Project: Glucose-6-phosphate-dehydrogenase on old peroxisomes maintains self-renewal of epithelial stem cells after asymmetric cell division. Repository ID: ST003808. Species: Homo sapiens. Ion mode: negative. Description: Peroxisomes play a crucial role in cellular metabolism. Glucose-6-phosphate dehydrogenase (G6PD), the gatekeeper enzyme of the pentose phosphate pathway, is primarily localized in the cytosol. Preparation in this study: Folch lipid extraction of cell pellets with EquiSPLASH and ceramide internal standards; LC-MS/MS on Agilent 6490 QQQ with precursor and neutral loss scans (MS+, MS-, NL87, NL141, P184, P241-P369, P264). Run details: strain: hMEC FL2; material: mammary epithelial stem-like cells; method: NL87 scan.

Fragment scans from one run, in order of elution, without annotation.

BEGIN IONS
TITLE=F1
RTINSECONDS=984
703.8000 32
707.4000 32
714.7000 32
717.2000 32
723.7000 32
729.9000 32
753.3000 32
767.3000 33
769.7000 32
787.0000 32
795.9000 32
805.8000 32
855.7000 32
859.3000 32
861.8000 32
872.6000 100
873.6000 52
874.6000 55
891.8000 32
893.3000 32
END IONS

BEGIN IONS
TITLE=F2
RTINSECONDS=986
702.2000 46
729.6000 46
734.8000 46
738.3000 46
754.7000 46
772.0000 46
774.6000 46
788.6000 65
800.7000 46
804.5000 47
810.7000 46
817.0000 47
840.7000 47
853.2000 46
872.3000 50
873.3000 100
873.8000 78
909.1000 46
913.0000 46
919.1000 46
END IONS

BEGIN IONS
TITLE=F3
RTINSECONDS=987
704.4000 58
740.7000 58
773.1000 58
776.7000 58
785.6000 58
788.6000 100
789.4000 58
795.5000 58
815.5000 58
821.7000 58
846.9000 58
848.0000 58
865.5000 58
872.8000 88
873.8000 82
875.0000 91
879.0000 58
881.7000 58
894.2000 58
914.0000 58
END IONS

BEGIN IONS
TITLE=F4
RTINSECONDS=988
702.3000 57
705.8000 57
709.3000 57
719.3000 57
722.0000 57
734.6000 57
753.6000 90
754.4000 100
758.2000 57
760.7000 57
761.7000 57
786.6000 87
817.7000 57
853.8000 57
856.4000 57
872.6000 86
873.9000 67
879.8000 62
882.6000 57
892.5000 57
END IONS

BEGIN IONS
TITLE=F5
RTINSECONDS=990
707.1000 52
709.6000 52
710.7000 52
720.6000 52
730.5000 52
739.4000 52
743.2000 52
746.8000 52
760.8000 52
775.5000 52
779.5000 52
782.0000 53
803.0000 52
815.5000 52
819.7000 83
845.5000 68
872.7000 100
873.9000 52
911.1000 55
913.7000 52
END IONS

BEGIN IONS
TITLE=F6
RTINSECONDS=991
705.7000 58
718.0000 57
724.4000 57
750.5000 57
755.3000 87
784.2000 57
788.7000 74
790.3000 57
796.7000 57
816.6000 57
820.4000 57
822.8000 57
852.8000 57
872.4000 95
873.6000 70
874.0000 73
896.2000 57
898.5000 100
899.7000 57
905.9000 67
END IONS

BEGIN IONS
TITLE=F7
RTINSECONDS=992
702.9000 48
716.6000 49
754.3000 63
758.9000 49
769.0000 48
775.2000 49
788.9000 49
821.2000 49
842.2000 48
848.5000 48
861.2000 48
872.6000 83
873.1000 63
873.6000 100
881.0000 48
884.8000 48
893.6000 48
897.4000 48
898.8000 83
899.6000 57
END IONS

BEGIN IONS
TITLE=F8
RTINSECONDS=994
721.4000 74
727.5000 74
733.8000 74
744.9000 74
757.6000 74
760.6000 93
763.7000 74
767.4000 74
774.0000 74
793.7000 74
797.4000 74
799.8000 74
817.2000 74
829.9000 74
833.5000 74
868.7000 74
872.4000 100
878.5000 74
898.4000 74
918.5000 74
END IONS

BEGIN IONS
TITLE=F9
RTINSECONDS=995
706.4000 82
712.5000 83
722.4000 82
726.3000 82
742.5000 82
748.6000 82
762.4000 83
764.9000 82
778.8000 82
785.9000 82
798.5000 82
822.0000 82
834.7000 82
838.3000 83
867.0000 82
873.2000 100
894.3000 82
907.0000 82
913.0000 82
919.5000 82
END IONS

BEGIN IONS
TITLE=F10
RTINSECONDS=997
707.4000 53
711.3000 53
723.7000 53
744.6000 53
753.5000 53
770.8000 53
773.3000 53
783.4000 53
789.6000 53
803.3000 53
806.9000 53
815.7000 53
845.5000 79
872.5000 100
874.5000 80
875.7000 53
879.1000 53
899.1000 53
908.0000 53
911.9000 53
END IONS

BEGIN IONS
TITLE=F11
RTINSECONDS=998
726.5000 76
732.6000 76
748.9000 76
752.5000 76
754.9000 76
764.8000 77
788.6000 76
801.1000 76
804.8000 76
827.2000 76
837.2000 76
856.9000 76
866.9000 76
872.2000 97
872.7000 100
873.3000 76
884.3000 76
899.4000 76
900.5000 76
909.3000 77
END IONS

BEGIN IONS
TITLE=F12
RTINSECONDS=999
700.8000 68
704.4000 68
718.0000 68
726.9000 68
733.1000 68
743.1000 68
763.0000 68
766.8000 68
789.1000 68
822.7000 68
826.3000 68
842.7000 72
844.6000 97
855.1000 68
872.3000 100
876.0000 68
881.1000 68
884.7000 68
891.1000 68
910.9000 68
END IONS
